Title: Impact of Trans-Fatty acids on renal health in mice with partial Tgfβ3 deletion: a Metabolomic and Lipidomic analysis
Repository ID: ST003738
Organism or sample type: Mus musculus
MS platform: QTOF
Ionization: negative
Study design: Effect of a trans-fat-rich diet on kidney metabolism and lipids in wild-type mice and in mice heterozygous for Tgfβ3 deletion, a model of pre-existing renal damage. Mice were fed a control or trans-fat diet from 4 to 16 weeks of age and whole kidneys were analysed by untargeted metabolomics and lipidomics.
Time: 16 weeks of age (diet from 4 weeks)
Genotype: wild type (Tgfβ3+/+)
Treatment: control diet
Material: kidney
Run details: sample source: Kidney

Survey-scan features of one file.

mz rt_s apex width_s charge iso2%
447.815 2018 1.1e3 19 - -
70.960 2018 1.0e3 16 - -
408.799 2018 1.0e3 5 - -
114.949 2019 3.2e3 32 - -
788.943 2019 2.1e3 28 - -
378.081 2019 1.5e3 18 - -
248.881 2019 1.4e3 18 - -
186.880 2019 1.2e3 24 - -
143.942 2020 1.3e3 18 - -
266.152 2021 2.3e3 15 - -
118.943 2021 2.1e3 56 - -
117.935 2021 1.6e3 50 - -
599.734 2021 1.0e3 23 - -
250.985 2021 1.0e3 23 - -
238.979 2021 1.0e3 8 - -
336.862 2022 3.8e3 41 1 -
202.929 2022 2.8e3 22 - -
498.788 2022 1.8e3 38 - -
218.983 2022 1.4e3 18 - -
268.897 2022 1.3e3 17 - -
137.988 2023 1.5e3 48 - -
105.014 2024 3.1e3 35 - -
638.952 2024 3.0e3 14 - -
688.949 2024 2.9e3 17 - -
253.922 2024 2.2e3 125 - -
207.975 2024 1.7e3 63 - -
172.881 2024 1.2e3 8 - -
500.787 2024 1.0e3 25 - -
123.005 2025 3.4e3 69 - -
738.946 2025 2.9e3 20 - -
538.960 2025 2.2e3 15 - -
488.963 2025 2.0e3 16 - -
438.966 2025 1.8e3 13 - -
181.977 2025 1.7e3 59 - -
278.853 2025 1.5e3 71 - -
130.889 2026 4.2e3 54 - -
588.956 2026 2.3e3 19 - -
424.784 2026 1.5e3 66 - -
570.717 2026 1.3e3 29 - -
291.882 2026 1.0e3 14 - -
166.995 2027 4.3e3 70 - -
154.991 2027 3.5e3 16 - -
274.860 2027 1.3e3 26 - -
350.860 2028 2.2e3 55 - -
221.025 2028 2.0e3 62 - -
297.903 2028 1.7e3 40 - -
216.873 2028 1.5e3 30 - -
195.026 2028 1.4e3 64 - -
118.980 2028 1.2e3 28 - -
379.787 2028 1.1e3 40 - -
200.998 2029 2.8e3 142 - -
224.908 2029 1.4e3 39 - -
239.018 2029 1.3e3 84 - -
177.975 2029 1.2e3 32 - -
266.970 2029 1.1e3 28 - -
388.970 2029 1.0e3 16 - -
179.911 2030 1.4e3 61 - -
162.951 2030 1.3e3 70 - -
615.713 2031 1.6e3 36 - -
190.874 2031 1.0e3 70 - -
144.868 2032 1.8e3 44 - -
262.912 2032 1.5e3 102 - -
132.941 2032 1.5e3 33 - -
233.949 2033 1.2e3 79 - -
206.919 2033 1.0e3 25 - -
469.782 2034 2.0e3 53 - -
253.999 2034 1.6e3 116 - -
191.931 2035 1.7e3 49 - -
228.000 2035 1.7e3 153 - -
541.712 2035 1.5e3 56 - -
155.989 2035 1.4e3 33 - -
146.884 2035 1.2e3 78 - -
395.781 2035 1.2e3 62 - -
237.945 2035 1.0e3 38 - -
660.709 2036 1.1e3 50 - -
426.892 2037 2.0e3 121 - -
257.009 2038 1.5e3 155 - -
148.965 2038 1.0e3 40 - -
327.972 2039 1.6e3 129 - -
307.969 2039 1.2e3 144 - -
207.991 2039 1.1e3 72 - -
323.903 2040 1.5e3 74 - -
236.952 2041 3.8e3 93 - -
156.998 2044 1.2e3 67 - -
66.995 2046 1.3e3 40 - -
151.889 2047 1.5e3 123 - -
218.981 2049 1.0e3 37 - -
208.915 2051 1.7e3 68 - -
192.956 2051 1.1e3 48 - -
221.968 2052 2.1e3 8 - -
154.991 2053 3.7e3 10 - -
311.963 2053 1.6e3 146 - -
256.953 2053 1.2e3 31 - -
234.914 2053 1.1e3 107 - -
219.968 2055 3.1e3 144 - -
292.984 2055 1.7e3 34 - -
386.984 2055 1.6e3 191 - -
500.912 2055 1.1e3 87 - -
188.949 2055 1.0e3 52 - -
209.006 2056 1.3e3 69 - -
544.966 2057 1.3e3 34 - -
356.989 2058 1.2e3 111 - -
255.943 2059 1.0e3 44 - -
281.968 2060 3.5e3 163 - -
384.953 2060 1.0e3 21 - -
184.003 2062 2.0e3 62 - -
248.081 2064 3.2e3 70 2 -
221.969 2064 1.9e3 11 - -
181.991 2064 1.4e3 107 - -
128.975 2066 1.9e3 263 - -
594.963 2069 1.7e3 42 - -
241.071 2069 1.2e3 66 - -
432.004 2069 1.2e3 145 - -
227.913 2070 1.3e3 96 - -
237.978 2071 1.6e3 117 - -
236.967 2072 1.4e3 13 - -
135.919 2072 1.0e3 20 - -
292.983 2074 1.3e3 16 - -
207.920 2075 1.1e3 12 - -
152.995 2076 1.6e3 34 - -
644.960 2078 2.2e3 45 - -
431.006 2080 1.7e3 127 - -
357.984 2083 1.1e3 177 - -
310.986 2085 1.5e3 66 - -
151.892 2085 1.1e3 10 - -
580.964 2088 3.6e3 43 - -
430.047 2090 1.4e3 93 - -
292.986 2090 1.2e3 8 - -
371.005 2094 1.1e3 138 - -
221.967 2095 1.7e3 31 - -
292.983 2097 1.2e3 17 - -
181.977 2098 1.5e3 61 - -
297.904 2099 1.5e3 69 - -
694.956 2101 2.4e3 56 - -
207.921 2101 1.0e3 26 - -
504.027 2103 1.1e3 135 - -
630.961 2105 2.8e3 53 - -
145.946 2108 2.3e3 7 - -
266.969 2110 1.1e3 150 - -
255.944 2114 1.2e3 157 - -
207.991 2117 1.1e3 14 - -
256.934 2118 1.6e3 158 - -
292.981 2118 1.0e3 10 - -
292.999 2124 1.0e3 8 - -
102.934 2126 1.2e3 7 - -
221.970 2127 1.7e3 18 - -
239.905 2129 2.1e3 218 - -
292.981 2131 1.1e3 8 - -
218.884 2134 1.4e3 17 - -
680.957 2135 2.1e3 94 - -
368.006 2135 1.0e3 152 - -
102.934 2136 1.4e3 8 - -
207.921 2136 1.0e3 37 - -
744.953 2138 2.3e3 87 - -
207.975 2139 1.0e3 26 - -
221.969 2140 1.5e3 7 - -
104.929 2140 1.1e3 47 - -
236.968 2144 1.3e3 10 - -
297.905 2145 1.3e3 21 - -
152.994 2149 1.4e3 9 - -
145.947 2152 2.1e3 6 - -
221.970 2153 1.4e3 31 - -
310.986 2153 1.2e3 9 - -
294.957 2153 1.0e3 47 - -
154.991 2154 3.0e3 6 - -
292.980 2160 1.0e3 29 - -
297.902 2161 1.2e3 56 - -
235.926 2162 2.6e3 12 - -
218.884 2162 1.3e3 29 - -
345.957 2166 1.0e3 121 - -
310.986 2168 1.2e3 8 - -
253.921 2172 1.9e3 27 - -
151.889 2175 1.1e3 69 - -
257.008 2179 1.4e3 197 - -
242.947 2179 1.1e3 190 - -
218.885 2180 1.2e3 14 - -
156.998 2180 1.1e3 31 - -
235.926 2183 2.4e3 19 - -
152.995 2184 1.5e3 31 - -
207.975 2186 1.2e3 82 - -
140.960 2187 1.0e3 35 - -
310.987 2188 1.0e3 8 - -
154.991 2192 2.6e3 9 - -
310.985 2202 1.1e3 33 - -
248.964 2208 1.1e3 93 - -
253.921 2218 2.3e3 123 - -
256.934 2222 1.3e3 57 - -
218.885 2222 1.0e3 15 - -
330.977 2226 1.1e3 150 - -
297.903 2231 1.2e3 59 - -
235.926 2235 2.3e3 81 - -
176.950 2238 1.3e3 72 - -
208.916 2241 1.1e3 75 - -
221.970 2242 1.2e3 17 - -
207.920 2243 1.1e3 26 - -
154.991 2246 2.2e3 7 - -
150.964 2247 1.1e3 29 - -
239.905 2256 2.2e3 77 - -
158.944 2258 1.0e3 11 - -
152.995 2265 1.1e3 7 - -
